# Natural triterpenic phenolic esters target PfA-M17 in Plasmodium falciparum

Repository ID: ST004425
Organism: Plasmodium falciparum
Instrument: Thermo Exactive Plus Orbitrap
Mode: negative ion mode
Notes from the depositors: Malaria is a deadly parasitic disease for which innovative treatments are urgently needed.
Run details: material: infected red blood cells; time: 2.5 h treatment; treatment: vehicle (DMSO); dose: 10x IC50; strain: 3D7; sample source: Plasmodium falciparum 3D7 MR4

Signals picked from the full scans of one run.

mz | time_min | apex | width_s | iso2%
724.827 | 13.71 | 4.9e5 | 16 | -
209.057 | 13.72 | 6.0e5 | 24 | -
713.836 | 13.72 | 4.3e5 | 14 | -
147.029 | 13.73 | 7.0e5 | 4 | -
138.970 | 13.73 | 6.7e5 | 2 | -
625.854 | 13.73 | 4.5e5 | 9 | -
184.984 | 13.74 | 1.6e6 | 2 | -
350.927 | 13.74 | 1.6e6 | 6 | -
168.980 | 13.74 | 5.6e5 | 6 | -
156.949 | 13.74 | 4.3e5 | 3 | -
115.003 | 13.74 | 3.9e5 | 2 | -
791.328 | 13.76 | 7.4e5 | 7 | -
801.817 | 13.76 | 3.9e5 | 6 | -
127.585 | 13.77 | 2.6e6 | 5 | -
358.904 | 13.77 | 2.2e6 | 9 | -
138.970 | 13.77 | 2.1e6 | 5 | 9
200.952 | 13.77 | 2.1e6 | 7 | -
966.789 | 13.77 | 1.3e6 | 6 | -
915.353 | 13.77 | 9.9e5 | 6 | -
703.347 | 13.77 | 9.1e5 | 7 | -
357.908 | 13.77 | 5.8e5 | 10 | -
199.956 | 13.77 | 4.9e5 | 10 | -
614.863 | 13.78 | 3.8e6 | 7 | -
214.180 | 13.78 | 3.3e6 | 3 | -
419.048 | 13.78 | 1.1e6 | 7 | -
739.390 | 13.78 | 1.0e6 | 8 | -
534.868 | 13.78 | 9.0e5 | 9 | -
855.402 | 13.78 | 6.7e5 | 7 | -
214.968 | 13.78 | 5.2e5 | 11 | -
879.310 | 13.78 | 4.7e5 | 6 | -
827.371 | 13.78 | 1.3e6 | 7 | -
651.408 | 13.78 | 7.4e5 | 8 | -
943.383 | 13.78 | 7.2e5 | 6 | -
310.973 | 13.78 | 5.1e5 | 6 | -
615.365 | 13.78 | 3.9e5 | 7 | -
127.585 | 13.79 | 2.3e6 | 2 | -
526.865 | 13.79 | 1.0e6 | 9 | -
174.627 | 13.79 | 8.1e5 | 6 | -
553.338 | 13.79 | 4.2e5 | 8 | -
440.124 | 13.79 | 4.0e5 | 6 | -
